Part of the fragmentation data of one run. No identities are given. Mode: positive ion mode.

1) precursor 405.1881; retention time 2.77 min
strong (>30%): 209.1155 403.1680 405.1865
medium (5-30%): 109.1012 151.0039 179.1108 189.0955 198.9604 199.1138 207.1346 285.1039 327.1458 343.1938 345.1674 347.1826 387.1782 389.1956 403.1000

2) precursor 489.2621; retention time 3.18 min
strong (>30%): 489.2668
medium (5-30%): 241.1432 305.1331 315.1419 329.1447 429.2243 487.2280
weak (<5%): 97.0775 157.1010 183.0993 197.1126 199.0501 229.1164 259.1276 260.0833 271.1111 373.1872 399.2058

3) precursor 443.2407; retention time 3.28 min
strong (>30%): 443.2408
medium (5-30%): 145.1000 153.0506 161.0188 189.0948 193.0864 197.1175 205.1163 214.7796 215.1515 237.1023 283.1413 305.1004 314.1804 345.1677 347.1423 362.3602 441.2218

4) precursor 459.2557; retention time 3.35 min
strong (>30%): 459.2540
medium (5-30%): 148.9881 152.1140 175.0748 185.1331 263.0580 263.1318 290.1877 295.1179 303.1373 343.1645 345.1810 361.1263 380.1844 381.2084 385.0728 399.2114 457.2263

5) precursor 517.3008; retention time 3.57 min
strong (>30%): 517.2990
medium (5-30%): 105.8755 144.9947 147.0872 253.1367 253.9004 255.1592 264.0890 280.1955 283.1637 299.1643 343.1672 364.1625 365.1632 385.2308 415.9059 515.2637 515.3693

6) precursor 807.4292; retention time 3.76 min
strong (>30%): 391.2371 437.1938 438.1922 807.4309
medium (5-30%): 149.0937 171.1205 235.1240 295.1140 295.1686 321.1042 341.1740 389.2284 397.2565 439.1973 441.2423 472.2338 479.2273 684.3143

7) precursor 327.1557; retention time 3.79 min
strong (>30%): 189.0230 267.1331 307.1920 311.1533 327.1567
medium (5-30%): 120.8407 130.0548 157.1203 171.1175 185.0977 187.1178 195.0771 213.1316 225.0681 280.1116 294.1165 305.1369 312.1690

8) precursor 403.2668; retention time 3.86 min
strong (>30%): 403.2659
medium (5-30%): 130.0591 149.0654 151.1234 155.0314 165.1230 183.0802 203.0402 209.1605 211.1414 229.1376 257.1511 304.9908 329.1714 334.6685 345.7179 377.3943 401.2323

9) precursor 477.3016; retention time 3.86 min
strong (>30%): 477.3018
medium (5-30%): 141.0359 165.0898 201.0514 213.1313 255.1641 289.1808 305.1994 310.9600 314.1585 327.0732 359.2555 378.2222 381.1774 399.2043 417.1880 434.7439 475.2657

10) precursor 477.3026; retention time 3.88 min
strong (>30%): 477.3034
medium (5-30%): 109.1024 151.0352 187.1148 217.0603 224.1073 245.1502 261.1594 291.1778 303.1758 317.1820 339.1181 345.1372 399.2086 403.1689 431.2295 475.2878 475.3382

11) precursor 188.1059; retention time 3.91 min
strong (>30%): 160.0762 188.1059
medium (5-30%): 86.0588 116.9819 129.0188 130.0480 131.0443 145.0157 148.0347 150.0631 157.0580 159.0598 163.0658 163.0836 172.0931 175.0634 183.1263 186.0738

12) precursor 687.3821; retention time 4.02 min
strong (>30%): 355.1876 356.1951
medium (5-30%): 145.1041 179.1131 197.1165 238.9935 239.0151 245.0499 299.1544 319.0236 348.2121 375.2390 379.1779 391.1948 397.1956 406.1426 505.7603 607.2595

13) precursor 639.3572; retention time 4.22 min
strong (>30%): 331.1881
medium (5-30%): 143.0853 149.0964 203.1055 244.1429 245.1437 285.1452 313.1722 329.1432 332.1917 333.1979 347.1522
weak (<5%): 295.1193 345.1345 568.3032 569.3097 637.3192 639.3531

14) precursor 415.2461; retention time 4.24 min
strong (>30%): 415.2437
medium (5-30%): 131.0914 133.0668 183.1183 193.0864 217.0872 217.1810 245.0829 247.1287 269.1519 285.1484 289.1109 317.2288 325.1815 329.1408 367.1765 413.2292 413.3219

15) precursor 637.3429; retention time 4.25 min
strong (>30%): 331.1881
medium (5-30%): 203.1015 204.1098 207.1022 243.0983 244.1435 245.1120 267.1508 285.1508 302.1601 313.1492 313.1789 329.1430 330.1474 332.1908 347.1505 350.7178 481.2517

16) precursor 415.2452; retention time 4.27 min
strong (>30%): 413.2319 415.2437
medium (5-30%): 111.0772 149.0654 161.1043 171.1192 199.1482 213.0790 236.0647 264.0880 289.1086 311.1461 323.1972 329.1464 330.1472 348.1523 365.1571 399.3348

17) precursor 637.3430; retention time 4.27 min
strong (>30%): 285.1441 331.1875
medium (5-30%): 203.1021 244.1414 286.1481 313.1777 314.1815 329.1437 332.1904 347.1550
weak (<5%): 199.1482 204.1100 217.1160 284.1320 289.1080 302.1519 348.1553 637.3344

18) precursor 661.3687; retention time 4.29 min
strong (>30%): 353.1709 355.1931
medium (5-30%): 255.0887 291.1940 295.1245 295.1617 307.1277 331.1866 332.1913 335.1568 336.1685 349.2021 353.2206 354.1700 355.1389 357.2038 373.2339 653.3548

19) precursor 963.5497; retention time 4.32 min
strong (>30%): 289.1083 307.1204 329.1419 343.1315 347.1549 365.1599
medium (5-30%): 148.9951 249.0805 267.0894 290.1152 295.1227 311.1402 349.1641 499.2329 539.2652 579.2896 637.3400 651.3318

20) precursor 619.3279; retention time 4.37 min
strong (>30%): 313.1747
medium (5-30%): 109.1045 131.0918 145.0997 204.1155 206.1177 237.1700 246.1173 247.1895 289.1862 314.1790 315.1983 329.1382 330.1390 331.1841 347.1520 388.2278 617.3508

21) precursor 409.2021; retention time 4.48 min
strong (>30%): 205.0836 245.1153 331.1858
medium (5-30%): 158.0029 169.0468 191.1113 241.0516 249.1181 280.1672 282.1310 283.0948 285.1509 321.1655 332.1893 333.1880 363.1680 407.1399 407.1801

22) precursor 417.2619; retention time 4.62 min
strong (>30%): 417.2614
medium (5-30%): 133.0628 134.0688 148.9952 184.0350 241.1284 255.1796 313.1403 324.2003 329.1410 347.1456 349.2244 368.1149 370.1876 373.1882 375.2095 401.2474 415.2488

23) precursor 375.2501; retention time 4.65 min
strong (>30%): 375.2505
medium (5-30%): 93.0741 105.0700 159.0825 161.1375 179.0447 194.0723 231.1433 243.0615 271.1677 279.1966 319.1851 329.1360 335.1530 356.1302 356.2222 373.1952 373.2367

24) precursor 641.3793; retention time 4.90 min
strong (>30%): 333.2022
medium (5-30%): 206.1261 207.0990 247.1259 287.1601 315.1904 331.1836 334.2072
weak (<5%): 165.0502 205.0798 223.1225 245.1118 246.1561 316.1973 332.1593 332.1942 335.1454 349.1648

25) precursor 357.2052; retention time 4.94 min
strong (>30%): 270.1586 357.2035
medium (5-30%): 149.0568 161.0992 190.0975 228.1075 229.0753 229.1178 230.1233 261.1085 271.1612 287.1576 311.1619 330.1685 337.1687 339.1848 355.1859 355.2232

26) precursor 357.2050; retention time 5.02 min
strong (>30%): 229.1208 270.1569 311.1606
medium (5-30%): 145.1011 149.0583 159.1143 187.1062 189.0852 190.0923 193.0833 242.1183 257.1136 299.1597 310.1509 312.1629 339.1887 355.1582 355.1902

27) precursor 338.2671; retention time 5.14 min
strong (>30%): 338.2666
medium (5-30%): 137.0745 164.1046 165.1142 180.1016 194.1159 206.1159 234.1495 249.2500 265.1051 267.1336 317.1968 318.2389 323.2012 336.2515
weak (<5%): 166.1151 276.2075 287.1002

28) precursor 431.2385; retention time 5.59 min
strong (>30%): 107.0845 158.0240 159.1193 176.1157 187.1143 191.0608 191.1048 193.0882 199.0634 206.1227 213.0755 248.1816 266.0575 271.1854 287.1326 335.2299 375.2581 413.2553

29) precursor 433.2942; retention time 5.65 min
strong (>30%): 433.2922
medium (5-30%): 233.1159 246.1169 335.2210 385.1821 417.2617 431.2362
weak (<5%): 145.1078 170.1010 193.0858 210.1199 225.0645 247.1319 257.1093 391.2345 413.2425 421.1565 431.2766

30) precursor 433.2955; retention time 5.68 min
strong (>30%): 433.2923
medium (5-30%): 152.0765 159.1195 191.1766 225.1271 228.1113 233.1138 245.1100 247.1371 317.2259 319.0736 319.1519 331.2242 335.2203 351.1844 385.1913 417.2344 431.2433

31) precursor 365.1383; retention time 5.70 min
strong (>30%): 365.1357
medium (5-30%): 124.1599 184.1180 211.1624 235.2147 243.0971 261.1844 281.1708 286.3146 287.1304 288.1361 289.1347 305.1410 306.0754 309.2076 322.2123 344.2546 349.2342

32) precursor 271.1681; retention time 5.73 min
strong (>30%): 271.1644
medium (5-30%): 98.9751 111.1197 117.0676 122.1281 145.0970 147.1171 155.1105 158.9592 166.9177 180.1483 193.0830 195.1072 200.1547 227.0818 230.9488 246.1356 253.2146

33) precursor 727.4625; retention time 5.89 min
strong (>30%): 377.2294 727.4580
medium (5-30%): 212.0687 233.1163 243.0661 285.1900 322.1346 357.2047 373.2317 378.2303 389.2700 392.3175 403.2758 416.1957 455.2532 520.2712 601.2905 605.6959

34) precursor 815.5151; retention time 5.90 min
strong (>30%): 815.5110
medium (5-30%): 135.0752 226.1584 304.2363 362.2601 365.1334 373.2445 377.2272 385.2465 397.3028 401.2759 427.8319 441.2993 532.3116 605.8674 737.9136 808.9559 811.4741

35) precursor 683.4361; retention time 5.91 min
strong (>30%): 683.4355
medium (5-30%): 147.1105 183.1040 184.1072 275.1998 278.8994 279.1221 305.1708 313.1743 371.1691 377.2298 378.2329 379.2632 397.2927 423.1639 667.6959 680.3815 681.3837

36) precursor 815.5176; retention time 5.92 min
strong (>30%): 815.5109
medium (5-30%): 225.0162 299.1094 361.1695 363.2605 389.2680 395.1788 397.2853 407.2180 420.1799 435.2596 436.2668 439.1900 451.2407 598.4334 608.2206 627.8038 673.2869

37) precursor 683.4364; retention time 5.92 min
strong (>30%): 683.4312
medium (5-30%): 155.1077 185.0941 199.0745 209.0936 221.0303 239.1441 249.1141 290.8780 291.1835 301.1023 303.1642 325.2030 337.1223 340.1293 359.1774 389.9183 411.1998

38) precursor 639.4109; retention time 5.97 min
strong (>30%): 639.4065
medium (5-30%): 267.1557 269.1602 285.1695 307.2323 314.1822 331.0921 335.2611 343.1237 357.1749 379.2760 488.2867 493.2603 507.2065 592.0140 604.8286 619.3793 632.8607

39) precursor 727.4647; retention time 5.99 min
strong (>30%): 727.4595
weak (<5%): 134.0705 179.1130 186.0865 187.0108 212.8838 301.1093 315.1038 348.2871 357.1827 362.2258 379.2863 451.2481 452.2072 536.2725 706.4172 724.5015 725.3417

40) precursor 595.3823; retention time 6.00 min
strong (>30%): 595.3788
medium (5-30%): 94.0053 142.0917 167.0692 215.1433 223.1304 247.1260 261.1393 261.9955 306.1589 341.1801 416.0412 420.6985 442.7428 455.1323 467.2324 579.3226 593.3492

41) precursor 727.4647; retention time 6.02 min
strong (>30%): 727.4602
weak (<5%): 121.1009 173.1309 223.1280 253.0723 302.1643 314.1337 335.1565 345.1333 348.2853 371.1985 377.2317 389.2252 401.2607 544.2538 559.4067 641.3510 687.7329

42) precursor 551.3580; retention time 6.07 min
strong (>30%): 551.3560
medium (5-30%): 127.1116 165.0232 169.0178 169.1058 177.0497 207.1360 217.1247 229.0587 244.1196 251.0910 251.9780 273.0641 279.0894 319.1487 342.1300 386.1987 432.7292

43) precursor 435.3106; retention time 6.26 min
strong (>30%): 435.3089
medium (5-30%): 131.0851 145.0999 231.0826 275.1634 301.8398 313.1861 330.0609 331.2215 337.2336 345.1882 351.1985 373.1974 399.2518 400.2495 433.2590 433.2665 433.2880

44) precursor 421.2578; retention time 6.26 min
strong (>30%): 419.2756 421.2562
medium (5-30%): 99.0484 131.0919 147.0797 167.0651 212.0753 215.1501 246.2300 291.2631 321.1507 341.2073 350.1922 363.1636 371.2129 392.7078 419.1822 419.2204

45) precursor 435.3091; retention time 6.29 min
strong (>30%): 435.3076
medium (5-30%): 137.0951 142.9973 147.1179 208.1052 235.1345 258.9892 275.1596 276.1675 282.1131 285.1768 288.1761 337.2347 359.2223 364.2808 420.2828 433.2567 433.2873

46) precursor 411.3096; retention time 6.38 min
strong (>30%): 295.1890 409.2535 411.3090
medium (5-30%): 137.1393 161.0560 179.1052 179.1398 211.0614 225.1062 236.1652 237.1450 249.1458 293.1981 327.1158 331.2223 337.2304 371.2019 375.2525

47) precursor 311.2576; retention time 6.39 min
strong (>30%): 311.2560
medium (5-30%): 140.9601 158.0868 195.1432 202.0655 223.1396 224.1576 228.1323 249.1046 280.2691 291.1569 291.2664 292.2737 295.0709 308.8992 309.1358 309.2407 309.2997

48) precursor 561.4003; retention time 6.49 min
strong (>30%): 561.3973
medium (5-30%): 143.0709 159.0766 187.0762 193.1380 222.0466 249.0666 266.7852 285.1865 336.1950 373.1674 429.2037 443.0528 451.3105 541.2711 542.3088 553.8223 558.2715

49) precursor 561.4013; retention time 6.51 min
strong (>30%): 561.3970
medium (5-30%): 105.0738 107.0456 145.0995 207.1303 225.0795 229.1317 272.2950 295.0178 318.2000 367.1716 378.2723 383.0982 386.2182 424.9066 500.2796 501.3530 555.5157

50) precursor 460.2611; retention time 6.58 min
strong (>30%): 460.2576
medium (5-30%): 131.0867 138.1339 145.1016 161.1291 211.0582 253.1319 257.2269 305.2124 306.2251 315.1709 323.2786 329.6907 336.1183 381.2113 421.3232 424.2726 426.3550

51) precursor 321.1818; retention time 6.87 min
strong (>30%): 321.1804
medium (5-30%): 95.0893 105.0697 106.0758 133.1069 135.1180 145.0180 169.1239 180.0923 215.1467 237.1306 249.1645 255.1807 277.2159 281.1246 302.7181 319.1644 319.2199

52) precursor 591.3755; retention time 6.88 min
strong (>30%): 315.1636 316.1664
medium (5-30%): 317.1672 333.1736 334.1760
weak (<5%): 120.0911 151.0989 205.9317 206.0346 211.0529 288.8321 303.1996 315.0930 315.9636 319.1536 386.2925 392.7424 429.2129

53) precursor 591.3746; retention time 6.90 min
strong (>30%): 315.1624 316.1636
medium (5-30%): 333.1706 334.1794
weak (<5%): 133.0242 137.0974 179.0413 194.9154 203.0343 207.1100 249.1078 262.2924 299.1866 299.2132 311.2549 312.2667 315.6591 356.1880

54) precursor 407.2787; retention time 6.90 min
strong (>30%): 407.2770
medium (5-30%): 311.2567 315.1620 331.2542 363.2953 405.2599
weak (<5%): 150.0583 235.1393 270.0431 278.1522 293.1982 297.1957 299.0721 311.1210 327.2276 333.1769 365.1903 389.1924

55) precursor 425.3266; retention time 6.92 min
strong (>30%): 323.2161 425.3232
medium (5-30%): 311.2173 312.2603 315.1595 324.2190 407.3124 423.3030 423.3586
weak (<5%): 98.0376 219.2088 282.2155 283.2173 311.2567 337.2316 357.2848 381.3091 423.3344

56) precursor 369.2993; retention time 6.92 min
strong (>30%): 369.2949
medium (5-30%): 107.0888 133.1000 141.1540 153.0894 179.1026 180.8381 188.0741 227.0544 228.1967 235.9268 277.0957 278.1324 315.1608 321.1871 327.2305 328.2400 367.1850

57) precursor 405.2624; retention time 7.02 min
strong (>30%): 405.2590
medium (5-30%): 95.0853 188.0878 215.2078 219.0969 237.1457 239.1938 252.8948 277.1772 283.2106 316.1686 325.2815 339.2166 347.1883 359.2597 365.2006 402.2570 403.2769

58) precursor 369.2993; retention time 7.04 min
strong (>30%): 369.2962
weak (<5%): 122.0684 147.1176 212.9214 231.0602 237.1139 247.8899 259.1584 262.9531 276.0445 305.2122 329.2714 349.2934 350.3100 354.3406 360.2433 364.1107 367.2802

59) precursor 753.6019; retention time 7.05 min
strong (>30%): 311.2552 465.3351
medium (5-30%): 133.1020 137.1297 163.1107 185.1401 227.1019 295.1571 312.2607 315.8707 337.1698 341.1872 355.2794 374.2907 449.3166 466.3329 639.2656 730.8956

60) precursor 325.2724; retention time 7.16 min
strong (>30%): 325.2711
weak (<5%): 90.0477 97.1048 157.1349 159.1196 165.1268 178.9403 187.1229 225.1034 257.1477 276.1644 286.3088 288.6895 291.2704 292.2042 300.6716 307.7846 323.2505

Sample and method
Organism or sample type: Cyanobacteria
Acquired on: maXis
Study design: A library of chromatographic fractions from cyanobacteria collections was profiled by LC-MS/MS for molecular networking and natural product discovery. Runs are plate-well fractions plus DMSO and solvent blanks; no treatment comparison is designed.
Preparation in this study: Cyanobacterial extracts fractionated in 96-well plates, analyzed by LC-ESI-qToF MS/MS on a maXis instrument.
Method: LC-ESI-qToF MS/MS, maXis
Project: Cyanobacteria
MassIVE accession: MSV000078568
